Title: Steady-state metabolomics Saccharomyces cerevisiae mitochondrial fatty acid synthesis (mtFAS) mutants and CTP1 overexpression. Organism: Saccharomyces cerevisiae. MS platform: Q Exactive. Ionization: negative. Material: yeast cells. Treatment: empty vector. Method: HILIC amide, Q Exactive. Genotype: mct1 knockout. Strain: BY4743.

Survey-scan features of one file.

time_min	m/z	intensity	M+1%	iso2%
4.82	106.038	3.2e6	-	-
4.83	249.992	1.5e6	-	-
4.83	253.217	2.4e6	-	-
4.85	685.350	3.2e6	-	-
4.86	82.041	5.6e6	-	-
4.86	172.098	1.5e6	-	-
4.86	151.099	1.4e6	-	-
4.87	168.032	1.4e6	-	-
4.88	136.892	7.8e6	-	-
4.88	135.895	2.7e6	-	-
4.88	175.026	1.7e6	-	-
4.89	82.041	4.6e6	-	-
4.89	82.030	3.9e6	-	-
4.89	81.046	2.8e6	-	-
4.89	91.034	1.5e6	-	-
4.90	108.034	1.4e6	-	-
4.91	121.028	3.0e6	-	-
4.91	82.030	5.2e6	-	-
4.91	97.005	2.4e6	-	-
4.92	136.892	5.8e6	-	-
4.92	135.895	1.9e6	-	-
4.92	110.073	1.4e6	-	-
4.94	563.346	1.6e6	-	-
4.94	580.362	1.5e6	-	-
4.94	170.024	2.5e6	-	-
4.95	142.016	1.6e6	-	-
4.96	82.041	4.3e6	-	-
4.96	576.341	1.8e6	-	-
4.96	133.016	1.6e6	-	-
4.97	170.047	5.8e6	9	-
4.97	121.028	4.3e6	-	-
4.97	108.040	4.0e6	-	-
4.97	99.020	3.7e6	-	-
4.97	141.021	3.3e6	-	-
4.97	97.005	2.7e6	-	-
4.97	118.005	2.6e6	-	-
4.97	84.028	2.2e6	-	-
4.97	198.042	2.1e6	-	-
4.97	124.015	1.9e6	-	-
4.97	171.031	1.8e6	-	-
4.97	108.034	1.5e6	-	-
4.97	120.044	1.3e6	-	-
4.97	134.042	3.2e6	-	-
4.98	130.029	2.0e6	-	-
4.98	103.018	1.4e6	-	-
4.99	82.041	6.5e6	-	-
4.99	82.030	4.9e6	-	-
4.99	250.085	2.4e6	-	-
4.99	94.005	2.3e6	-	-
4.99	209.058	1.9e6	-	-
4.99	162.042	1.5e6	-	-
4.99	183.031	1.5e6	-	-
4.99	242.068	1.4e6	-	-
5.00	538.315	6.9e6	-	-
5.01	686.353	1.6e6	-	-
5.01	529.289	3.2e6	-	-
5.01	539.319	1.9e6	-	-
5.02	136.892	6.3e6	-	-
5.02	81.046	3.4e6	-	-
5.03	82.030	4.4e6	-	-
5.03	627.364	8.3e6	26	-
5.04	134.043	7.9e6	-	-
5.04	134.042	5.4e6	-	-
5.04	82.030	5.0e6	-	-
5.04	133.041	4.8e6	-	-
5.04	82.041	4.6e6	-	-
5.04	233.972	3.7e6	-	-
5.04	243.135	2.9e6	-	-
5.04	173.058	1.8e6	-	-
5.05	144.044	2.9e6	-	-
5.05	91.034	2.1e6	-	-
5.06	106.045	5.4e6	-	-
5.06	131.041	4.0e6	-	-
5.06	102.010	1.9e6	-	-
5.06	147.040	1.9e6	-	-
5.07	134.055	1.4e6	-	-
5.08	106.046	2.0e6	-	-
5.08	120.061	1.6e6	-	-
5.09	136.892	7.8e6	-	-
5.09	133.041	3.9e6	-	-
5.10	135.895	4.2e6	-	-
5.10	233.972	3.1e6	-	-
5.11	170.024	3.6e6	-	-
5.12	214.093	1.4e6	-	-
5.12	119.025	8.0e6	-	-
5.12	82.041	4.6e6	-	-
5.12	121.028	3.6e6	-	-
5.12	124.015	2.1e6	-	-
5.12	215.069	2.0e6	-	-
5.12	91.033	1.8e6	-	-
5.13	106.045	5.2e6	-	-
5.13	133.041	5.0e6	-	-
5.13	107.038	3.6e6	-	-
5.13	136.892	8.3e6	-	-
5.13	233.972	3.8e6	-	-
5.13	135.895	2.6e6	-	-
5.13	192.041	1.9e6	-	-
5.15	82.030	5.2e6	-	-
5.15	134.043	9.0e6	-	-
5.15	190.055	3.2e6	-	-
5.16	134.042	5.8e6	-	-
5.16	235.074	1.9e6	-	-
5.17	148.063	3.1e6	-	-
5.17	133.041	5.0e6	-	-
5.17	123.032	1.7e6	-	-
5.17	167.036	1.4e6	-	-
5.18	93.010	8.6e6	-	-
5.18	117.021	4.0e6	-	-
5.18	132.021	3.3e6	-	-
5.18	97.005	2.6e6	-	-
5.18	106.046	1.9e6	-	-
5.20	629.351	3.6e6	-	-
5.21	82.030	4.5e6	-	-
5.21	133.041	3.6e6	-	-
5.21	106.046	1.8e6	-	-
5.22	135.035	6.3e6	-	-
5.22	233.972	3.8e6	-	-
5.22	175.038	1.7e6	-	-
5.22	185.039	1.4e6	-	-
5.23	136.892	9.2e6	-	-
5.23	170.024	5.2e6	-	-
5.23	133.041	3.9e6	-	-
5.23	135.895	3.4e6	-	-
5.23	135.971	1.6e6	-	-
5.23	172.021	1.8e6	-	-
5.24	628.347	9.5e6	-	-
5.24	150.042	1.5e6	-	-
5.24	106.046	1.8e6	-	-
5.25	118.005	2.4e6	-	-
5.25	194.029	1.6e6	-	-
5.25	133.041	4.6e6	-	-
5.26	82.030	5.0e6	-	-
5.28	106.045	4.0e6	-	-
5.28	145.016	2.1e6	-	-
5.28	91.033	1.9e6	-	-
5.29	133.041	5.1e6	-	-
5.29	82.041	4.7e6	-	-
5.29	197.058	2.8e6	-	-
5.29	133.016	2.1e6	-	-
5.29	103.018	1.4e6	-	-
5.29	82.030	4.9e6	-	-
5.29	146.047	3.0e6	-	-
5.29	239.069	2.2e6	-	-
5.31	114.056	8.9e6	-	-
5.31	136.892	7.9e6	-	-
5.31	234.956	4.7e6	-	-
5.31	279.039	3.5e6	-	-
5.31	170.024	3.4e6	-	-
5.31	233.972	3.0e6	-	-
5.31	135.971	1.6e6	-	-
5.32	82.030	4.9e6	-	-
5.34	82.030	5.0e6	-	-
5.35	97.005	3.0e6	-	-
5.36	124.015	2.9e6	-	-
5.36	130.029	2.0e6	-	-
5.36	80.002	1.5e6	-	-
5.36	277.095	1.4e6	-	-
5.36	109.005	1.3e6	-	-
5.36	293.052	3.3e6	-	-
5.36	530.283	3.2e6	-	-
5.36	309.025	2.6e6	-	-
5.37	90.013	1.7e6	-	-
5.37	142.016	1.5e6	-	-
5.37	120.021	7.5e6	-	-
5.37	108.021	5.5e6	-	-
5.37	121.028	4.5e6	-	-
5.37	141.021	3.7e6	-	-
5.37	146.056	3.3e6	-	-
5.38	174.042	2.5e6	-	-
5.38	82.041	4.6e6	-	-
5.38	279.111	2.1e6	-	-
5.38	204.053	1.4e6	-	-
5.39	106.045	4.3e6	-	-
5.39	110.025	1.6e6	-	-
5.39	538.315	8.1e6	-	-
5.39	305.127	2.1e6	-	-
5.39	276.100	1.7e6	-	-
5.39	174.031	1.7e6	-	-
5.39	262.084	1.6e6	-	-
5.39	290.116	1.5e6	-	-
5.39	293.127	1.5e6	-	-
5.39	160.027	1.4e6	-	-
5.40	82.041	4.7e6	-	-
5.40	238.085	3.3e6	-	-
5.41	106.037	2.3e6	-	-
5.42	117.929	2.1e6	-	-
5.43	293.052	4.6e6	13	-
5.43	92.029	3.0e6	-	-
5.43	528.286	9.7e6	-	-
5.43	226.093	1.9e6	-	-
5.43	251.068	1.5e6	-	-
5.43	213.053	1.3e6	-	-
5.44	234.956	7.2e6	-	-
5.44	85.004	6.4e6	-	-
5.44	182.047	6.1e6	-	-
5.44	279.039	5.3e6	13	-
5.44	82.041	5.1e6	-	-
5.44	141.021	3.2e6	-	-
5.44	135.971	1.6e6	-	-
5.45	159.031	7.1e6	-	-
5.45	170.047	5.9e6	-	-
5.45	135.020	2.8e6	-	-
5.45	186.042	2.4e6	-	-
5.45	155.037	7.2e6	-	-
5.45	106.045	4.7e6	-	-
5.45	99.020	4.4e6	-	-
5.45	187.074	4.0e6	-	-
5.45	111.020	4.0e6	-	-
5.45	102.010	2.3e6	-	-
5.45	122.056	2.0e6	-	-
5.45	106.046	1.9e6	-	-
5.45	108.034	1.8e6	-	-
5.46	234.956	4.9e6	-	-
5.46	136.892	4.6e6	-	-
5.47	82.030	4.9e6	-	-
5.47	82.041	4.4e6	-	-
5.47	148.063	2.9e6	-	-
5.48	291.111	1.9e6	-	-
5.51	610.245	1.8e6	-	-
5.52	103.018	1.3e6	-	-
5.52	293.052	4.7e6	-	-
5.52	309.025	3.0e6	-	-
5.53	106.045	4.4e6	-	-
5.53	82.041	4.2e6	-	-
5.53	106.037	2.2e6	-	-
5.53	149.047	7.6e6	7	-
5.53	82.030	4.1e6	-	-
5.53	131.041	3.9e6	-	-
5.53	107.038	3.9e6	-	-
5.53	97.005	3.4e6	-	-
5.53	576.342	2.8e6	-	-
5.53	119.045	2.7e6	-	-
5.54	144.044	2.6e6	-	-
5.54	103.018	1.5e6	-	-
5.54	119.049	1.7e6	-	-
5.55	228.100	1.3e6	-	-
5.55	252.100	6.3e6	-	-
5.55	303.111	1.6e6	-	-
5.55	268.132	1.3e6	-	-
5.56	558.331	1.5e6	-	-
5.57	134.052	3.1e6	-	-
5.57	243.062	1.0e7	-	-
5.57	279.039	7.3e6	-	-
5.57	136.892	6.7e6	-	-
5.57	136.029	4.9e6	-	-
5.57	293.052	3.9e6	-	-
5.57	281.036	2.8e6	-	-
5.57	255.233	2.4e6	-	-
5.57	135.971	1.9e6	-	-
5.57	283.264	1.8e6	-	-
5.58	82.041	4.6e6	-	-
5.58	106.046	2.3e6	-	-
5.58	77.014	2.1e6	-	-
5.58	106.045	4.3e6	-	-
5.58	84.029	2.4e6	-	-
5.59	278.116	2.5e6	-	-
5.59	198.042	1.8e6	-	-
5.59	120.021	8.8e6	-	-
5.59	141.021	3.9e6	-	-
5.59	124.015	3.1e6	-	-
5.59	144.021	2.7e6	-	-
5.59	133.016	2.7e6	-	-
5.59	156.032	1.9e6	-	-
5.59	106.005	1.7e6	-	-
5.59	90.013	1.7e6	-	-
5.59	130.029	1.6e6	-	-
5.59	163.026	1.4e6	-	-
5.59	142.016	1.3e6	-	-
5.60	151.026	1.7e6	-	-
5.61	82.030	4.8e6	-	-
5.61	91.034	1.7e6	-	-
5.61	134.024	2.0e6	-	-
5.61	93.029	1.6e6	-	-
5.61	135.026	1.5e6	-	-
5.62	94.005	1.7e6	-	-
5.63	134.052	1.6e6	-	-
5.64	92.014	1.4e6	-	-
5.64	134.895	9.6e6	-	-
5.64	234.956	7.6e6	-	-
5.64	82.041	5.1e6	-	-
5.64	81.046	3.0e6	-	-
5.64	134.060	3.0e6	-	-
5.64	143.036	6.9e6	-	-
5.65	147.040	1.5e6	-	-
5.66	282.111	1.7e6	-	-
5.66	82.041	5.1e6	-	-
5.67	536.319	6.9e6	17	-
5.67	538.315	8.2e6	29	6
5.67	293.052	4.4e6	-	-
5.68	106.045	2.7e6	-	-
5.68	92.029	2.6e6	-	-
5.70	309.025	3.2e6	-	-
5.71	190.018	2.2e6	-	-
5.71	123.057	7.8e6	-	-
5.71	81.046	3.7e6	-	-
5.71	106.046	1.9e6	-	-
5.71	131.062	1.9e6	-	-
5.71	110.044	1.8e6	-	-
5.72	120.021	5.6e6	-	-
5.72	82.041	5.1e6	-	-
5.72	106.045	4.1e6	-	-
5.72	121.028	3.2e6	-	-
5.72	185.047	3.0e6	-	-
5.72	117.046	2.8e6	-	-
5.72	131.041	2.4e6	-	-
5.72	108.040	2.2e6	-	-
5.72	132.040	2.0e6	-	-
5.72	205.073	4.5e6	-	-
5.72	144.044	2.9e6	-	-
5.72	97.005	1.9e6	-	-
5.72	122.056	1.7e6	-	-
5.73	136.035	8.1e6	-	-
5.74	234.956	5.6e6	-	-
5.74	82.041	5.1e6	-	-
5.74	82.030	6.5e6	-	-
5.75	133.041	6.5e6	-	-
5.75	159.031	5.5e6	-	-
5.75	132.061	2.4e6	-	-
5.75	124.015	1.8e6	-	-
5.75	94.030	1.8e6	-	-
5.75	92.034	1.8e6	-	-
5.75	120.061	1.7e6	-	-
5.75	154.041	1.4e6	-	-
5.75	135.040	1.3e6	-	-
5.75	452.280	3.8e6	-	-
5.75	254.116	2.0e6	-	-
5.77	81.046	3.9e6	-	-
5.78	135.036	7.9e6	-	-
5.79	136.892	4.5e6	-	-
5.81	124.015	2.5e6	-	-
5.81	509.300	1.8e6	-	-
5.82	526.315	2.1e6	-	-
5.84	82.030	6.0e6	-	-
5.84	82.041	4.8e6	-	-
5.84	148.063	1.6e6	-	-
5.84	141.021	3.2e6	-	-
5.84	129.034	1.9e6	-	-
5.84	145.016	1.9e6	-	-
5.84	156.032	1.4e6	-	-
5.84	103.018	1.4e6	-	-
5.86	82.030	5.7e6	-	-
5.87	190.018	7.2e6	-	-
5.87	136.892	6.0e6	-	-
5.87	112.041	5.0e6	-	-
5.87	174.067	3.7e6	-	-
5.87	245.078	2.4e6	-	-
5.87	242.105	2.0e6	-	-
5.87	129.046	2.0e6	-	-
5.87	266.089	1.4e6	-	-
5.88	147.057	2.0e6	-	-
5.88	164.083	2.0e6	-	-
5.88	188.083	1.4e6	-	-
5.89	132.868	4.0e6	-	-
5.90	82.030	4.3e6	-	-
5.90	166.062	2.0e6	-	-
5.90	186.067	1.7e6	-	-
5.90	167.083	1.6e6	-	-
5.90	215.094	1.6e6	-	-
5.92	82.030	5.5e6	-	-
5.92	424.247	4.2e6	21	-
5.92	82.041	3.9e6	-	-
5.92	396.215	2.5e6	18	-
5.92	173.072	2.2e6	-	-
5.92	139.052	1.9e6	-	-
5.92	107.038	1.9e6	-	-
5.92	91.034	1.8e6	-	-
5.92	106.045	1.5e6	-	-
5.92	571.289	1.5e6	-	-
5.92	103.031	1.4e6	-	-
5.95	180.078	1.4e6	-	-
5.95	82.030	4.9e6	-	-
5.95	219.089	1.4e6	-	-
5.96	132.868	3.9e6	-	-
5.96	136.892	3.8e6	-	-
5.98	82.030	4.1e6	-	-
5.99	134.895	1.0e7	-	-
5.99	96.960	4.1e6	-	-
5.99	407.220	3.4e6	-	-
5.99	522.284	8.2e6	28	-
5.99	98.025	2.3e6	-	-
5.99	640.347	2.2e6	-	-
6.03	612.316	9.6e6	-	-
6.03	597.305	7.2e6	31	6
6.03	496.269	5.7e6	28	-
6.03	134.047	5.3e6	-	-
6.03	640.347	2.9e6	29	-
6.03	368.184	1.9e6	14	-
6.03	217.003	1.6e6	-	-
6.03	83.025	8.3e6	-	-
6.03	116.026	3.6e6	-	-
6.03	120.021	3.3e6	-	-
6.03	89.015	2.4e6	-	-
6.03	108.021	2.2e6	-	-
6.03	124.015	2.0e6	-	-
6.03	82.030	2.0e6	-	-
6.03	147.031	1.7e6	-	-
6.03	101.000	1.4e6	-	-
6.04	130.041	5.8e6	-	-
6.04	90.010	5.0e6	-	-
6.04	131.037	4.0e6	-	-
